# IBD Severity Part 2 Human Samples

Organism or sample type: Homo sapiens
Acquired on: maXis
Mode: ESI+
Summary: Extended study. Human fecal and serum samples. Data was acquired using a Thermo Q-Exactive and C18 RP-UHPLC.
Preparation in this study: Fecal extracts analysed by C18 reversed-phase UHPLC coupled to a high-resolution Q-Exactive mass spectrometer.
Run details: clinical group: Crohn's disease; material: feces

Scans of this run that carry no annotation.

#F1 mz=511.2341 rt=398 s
<ions>
<Peak mz="111.079" intensity="3"/>
<Peak mz="375.080" intensity="2"/>
<Peak mz="379.194" intensity="6"/>
<Peak mz="393.215" intensity="4"/>
<Peak mz="437.189" intensity="4"/>
<Peak mz="438.207" intensity="6"/>
<Peak mz="452.219" intensity="13"/>
<Peak mz="453.234" intensity="4"/>
<Peak mz="493.209" intensity="4"/>
<Peak mz="511.236" intensity="100"/>
</ions>

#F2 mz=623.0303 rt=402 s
<ions>
<Peak mz="331.953" intensity="7"/>
<Peak mz="351.961" intensity="6"/>
<Peak mz="353.958" intensity="5"/>
<Peak mz="393.968" intensity="9"/>
<Peak mz="413.974" intensity="8"/>
<Peak mz="415.971" intensity="8"/>
<Peak mz="455.984" intensity="20"/>
<Peak mz="457.976" intensity="5"/>
<Peak mz="475.993" intensity="18"/>
<Peak mz="477.989" intensity="34"/>
<Peak mz="539.271" intensity="5"/>
<Peak mz="540.005" intensity="92"/>
<Peak mz="541.008" intensity="10"/>
<Peak mz="558.014" intensity="31"/>
<Peak mz="559.018" intensity="4"/>
<Peak mz="623.031" intensity="100"/>
</ions>

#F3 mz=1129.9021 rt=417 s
<ions>
<Peak mz="223.166" intensity="1"/>
<Peak mz="249.183" intensity="1"/>
<Peak mz="323.271" intensity="2"/>
<Peak mz="341.283" intensity="9"/>
<Peak mz="342.287" intensity="2"/>
<Peak mz="359.294" intensity="100"/>
<Peak mz="360.296" intensity="26"/>
<Peak mz="361.298" intensity="3"/>
<Peak mz="699.573" intensity="1"/>
<Peak mz="717.581" intensity="3"/>
<Peak mz="718.584" intensity="1"/>
<Peak mz="735.594" intensity="5"/>
<Peak mz="736.599" intensity="3"/>
<Peak mz="753.602" intensity="10"/>
<Peak mz="754.607" intensity="4"/>
<Peak mz="755.604" intensity="2"/>
</ions>

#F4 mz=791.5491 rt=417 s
<ions>
<Peak mz="249.186" intensity="1"/>
<Peak mz="359.294" intensity="7"/>
<Peak mz="360.298" intensity="2"/>
<Peak mz="397.235" intensity="2"/>
<Peak mz="399.289" intensity="2"/>
<Peak mz="415.253" intensity="32"/>
<Peak mz="416.252" intensity="8"/>
<Peak mz="417.259" intensity="2"/>
<Peak mz="429.146" intensity="1"/>
<Peak mz="433.262" intensity="42"/>
<Peak mz="434.264" intensity="14"/>
<Peak mz="435.268" intensity="2"/>
<Peak mz="451.273" intensity="100"/>
<Peak mz="452.275" intensity="22"/>
<Peak mz="453.276" intensity="5"/>
<Peak mz="455.268" intensity="2"/>
<Peak mz="460.244" intensity="1"/>
<Peak mz="492.273" intensity="1"/>
<Peak mz="509.240" intensity="1"/>
<Peak mz="576.383" intensity="3"/>
<Peak mz="613.922" intensity="1"/>
<Peak mz="755.540" intensity="2"/>
<Peak mz="756.539" intensity="1"/>
<Peak mz="773.542" intensity="1"/>
<Peak mz="791.551" intensity="75"/>
</ions>

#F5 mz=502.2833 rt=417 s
<ions>
<Peak mz="109.024" intensity="1"/>
<Peak mz="209.123" intensity="1"/>
<Peak mz="397.242" intensity="23"/>
<Peak mz="398.243" intensity="6"/>
<Peak mz="399.244" intensity="1"/>
<Peak mz="415.252" intensity="51"/>
<Peak mz="416.255" intensity="12"/>
<Peak mz="417.257" intensity="3"/>
<Peak mz="425.264" intensity="1"/>
<Peak mz="433.261" intensity="77"/>
<Peak mz="434.265" intensity="14"/>
<Peak mz="435.268" intensity="8"/>
<Peak mz="437.254" intensity="1"/>
<Peak mz="451.272" intensity="100"/>
<Peak mz="452.277" intensity="22"/>
<Peak mz="453.232" intensity="1"/>
<Peak mz="453.276" intensity="4"/>
<Peak mz="454.276" intensity="1"/>
<Peak mz="455.253" intensity="1"/>
<Peak mz="469.289" intensity="2"/>
<Peak mz="479.261" intensity="1"/>
<Peak mz="487.338" intensity="1"/>
<Peak mz="499.290" intensity="1"/>
<Peak mz="499.383" intensity="1"/>
<Peak mz="500.380" intensity="3"/>
</ions>

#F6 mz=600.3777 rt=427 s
<ions>
<Peak mz="125.130" intensity="5"/>
<Peak mz="133.086" intensity="5"/>
<Peak mz="143.108" intensity="5"/>
<Peak mz="153.124" intensity="6"/>
<Peak mz="167.146" intensity="5"/>
<Peak mz="177.168" intensity="6"/>
<Peak mz="195.172" intensity="6"/>
<Peak mz="213.183" intensity="6"/>
<Peak mz="248.252" intensity="5"/>
<Peak mz="265.253" intensity="46"/>
<Peak mz="266.257" intensity="6"/>
<Peak mz="283.262" intensity="100"/>
<Peak mz="284.264" intensity="12"/>
<Peak mz="369.187" intensity="5"/>
<Peak mz="449.221" intensity="6"/>
<Peak mz="472.017" intensity="6"/>
<Peak mz="539.276" intensity="9"/>
<Peak mz="541.268" intensity="5"/>
<Peak mz="556.061" intensity="5"/>
<Peak mz="598.197" intensity="5"/>
<Peak mz="600.379" intensity="89"/>
</ions>

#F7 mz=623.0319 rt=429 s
<ions>
<Peak mz="323.255" intensity="100"/>
<Peak mz="324.259" intensity="18"/>
<Peak mz="540.006" intensity="2"/>
<Peak mz="623.031" intensity="42"/>
</ions>

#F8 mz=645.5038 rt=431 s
<ions>
<Peak mz="79.884" intensity="4"/>
<Peak mz="141.030" intensity="4"/>
<Peak mz="305.248" intensity="5"/>
<Peak mz="334.138" intensity="5"/>
<Peak mz="339.218" intensity="4"/>
<Peak mz="341.226" intensity="3"/>
<Peak mz="343.216" intensity="6"/>
<Peak mz="345.236" intensity="100"/>
<Peak mz="346.241" intensity="20"/>
<Peak mz="357.227" intensity="3"/>
<Peak mz="361.218" intensity="8"/>
<Peak mz="376.250" intensity="5"/>
<Peak mz="415.190" intensity="3"/>
<Peak mz="463.727" intensity="4"/>
<Peak mz="642.490" intensity="4"/>
</ions>

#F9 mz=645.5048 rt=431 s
<ions>
<Peak mz="155.011" intensity="6"/>
<Peak mz="177.112" intensity="5"/>
<Peak mz="345.237" intensity="100"/>
<Peak mz="346.238" intensity="26"/>
<Peak mz="347.241" intensity="6"/>
<Peak mz="361.229" intensity="8"/>
<Peak mz="377.244" intensity="5"/>
<Peak mz="625.498" intensity="6"/>
<Peak mz="642.481" intensity="6"/>
<Peak mz="643.472" intensity="11"/>
</ions>

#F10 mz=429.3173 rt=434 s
<ions>
<Peak mz="174.060" intensity="5"/>
<Peak mz="201.158" intensity="7"/>
<Peak mz="271.205" intensity="12"/>
<Peak mz="273.220" intensity="8"/>
<Peak mz="321.211" intensity="9"/>
<Peak mz="339.222" intensity="16"/>
<Peak mz="340.232" intensity="9"/>
<Peak mz="357.226" intensity="11"/>
<Peak mz="373.234" intensity="9"/>
<Peak mz="429.317" intensity="100"/>
</ions>

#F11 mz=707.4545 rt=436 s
<ions>
<Peak mz="93.068" intensity="5"/>
<Peak mz="523.075" intensity="6"/>
<Peak mz="525.134" intensity="5"/>
<Peak mz="707.458" intensity="100"/>
</ions>

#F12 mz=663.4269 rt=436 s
<ions>
<Peak mz="339.287" intensity="10"/>
<Peak mz="357.202" intensity="4"/>
<Peak mz="471.294" intensity="5"/>
<Peak mz="663.429" intensity="100"/>
</ions>
